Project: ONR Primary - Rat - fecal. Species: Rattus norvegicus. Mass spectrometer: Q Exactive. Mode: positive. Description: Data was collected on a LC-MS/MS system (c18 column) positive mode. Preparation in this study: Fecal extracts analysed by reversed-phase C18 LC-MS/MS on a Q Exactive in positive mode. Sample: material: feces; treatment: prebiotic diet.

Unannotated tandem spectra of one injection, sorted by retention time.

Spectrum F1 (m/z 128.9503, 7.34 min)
(55.9348, 2313) (63.0602, 555) (85.0069, 10000) (86.0064, 4873) (86.9410, 771) (88.0758, 3760) (88.9686, 616) (104.9512, 713) (112.9665, 1375) (118.9673, 2385) (126.9480, 571) (128.9515, 3560)

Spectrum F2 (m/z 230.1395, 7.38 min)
(55.9922, 598) (148.0864, 1122) (230.1402, 10000)

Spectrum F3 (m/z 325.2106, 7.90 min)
(166.1996, 214) (184.8890, 1192) (261.8945, 511) (325.2114, 10000)

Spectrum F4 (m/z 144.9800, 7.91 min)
(62.9295, 1899) (103.9556, 1392) (121.9661, 10000) (144.9821, 635)

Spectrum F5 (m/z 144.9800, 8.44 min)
(62.9294, 1875) (103.9555, 1313) (121.9661, 10000) (144.9821, 632)

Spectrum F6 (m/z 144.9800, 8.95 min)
(62.9294, 1954) (103.9555, 1283) (121.9661, 10000) (144.9821, 519)

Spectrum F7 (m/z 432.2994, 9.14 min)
(52.9257, 390) (52.9740, 413) (59.8917, 432) (63.0365, 377) (90.9767, 2969) (93.0682, 503) (144.8550, 514) (158.9638, 864) (172.0493, 1085) (185.0838, 481) (238.8533, 547) (432.2989, 10000)

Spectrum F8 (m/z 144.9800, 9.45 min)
(62.9295, 1738) (103.9555, 1322) (121.9662, 10000) (144.9822, 588)

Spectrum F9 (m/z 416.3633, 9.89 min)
(51.0536, 323) (56.0231, 340) (57.0435, 284) (150.0677, 2045) (151.0755, 10000) (152.0802, 600) (177.0912, 648) (191.1068, 2418) (198.9029, 367) (205.1214, 472) (213.0118, 433) (288.8018, 423) (416.3654, 6074)

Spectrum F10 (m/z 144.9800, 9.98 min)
(62.9294, 1827) (103.9555, 1285) (121.9661, 10000) (144.9820, 704)

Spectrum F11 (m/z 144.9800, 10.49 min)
(62.9295, 1824) (103.9556, 1158) (121.9662, 10000) (144.9822, 686)

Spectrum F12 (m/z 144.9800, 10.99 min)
(62.9294, 1890) (103.9555, 1344) (121.9661, 10000) (144.9821, 614)

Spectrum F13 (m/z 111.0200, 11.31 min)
(69.0449, 2664) (70.0654, 4021) (88.0043, 10000) (97.0095, 8825)

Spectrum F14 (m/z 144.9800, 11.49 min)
(62.9294, 1805) (103.9555, 1225) (121.9660, 10000) (144.9820, 624)

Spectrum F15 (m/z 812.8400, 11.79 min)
(64.9778, 5239) (90.9771, 877) (158.9646, 983) (200.9522, 10000) (226.9524, 692) (336.9266, 2029) (404.9165, 406) (556.2384, 226)

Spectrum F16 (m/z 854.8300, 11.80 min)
(64.9777, 3567) (90.9767, 1400) (91.9154, 616) (112.1495, 587) (158.9633, 721) (174.9528, 10000) (200.9520, 5083) (226.9501, 601) (242.9404, 1069) (310.9263, 3987) (446.9075, 697)

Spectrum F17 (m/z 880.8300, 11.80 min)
(64.9778, 3906) (90.9765, 513) (96.9370, 288) (158.9647, 732) (200.9523, 10000) (226.9526, 546) (295.7133, 438) (336.9277, 2279) (390.8397, 359) (404.9151, 535) (405.4647, 345) (452.1202, 342) (515.0488, 456)

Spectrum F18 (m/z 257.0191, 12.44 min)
(84.9600, 1256) (111.0893, 10000) (115.9785, 858) (160.9033, 663) (189.0320, 2578) (193.7815, 641) (203.8820, 629) (205.1123, 662) (251.8854, 804)
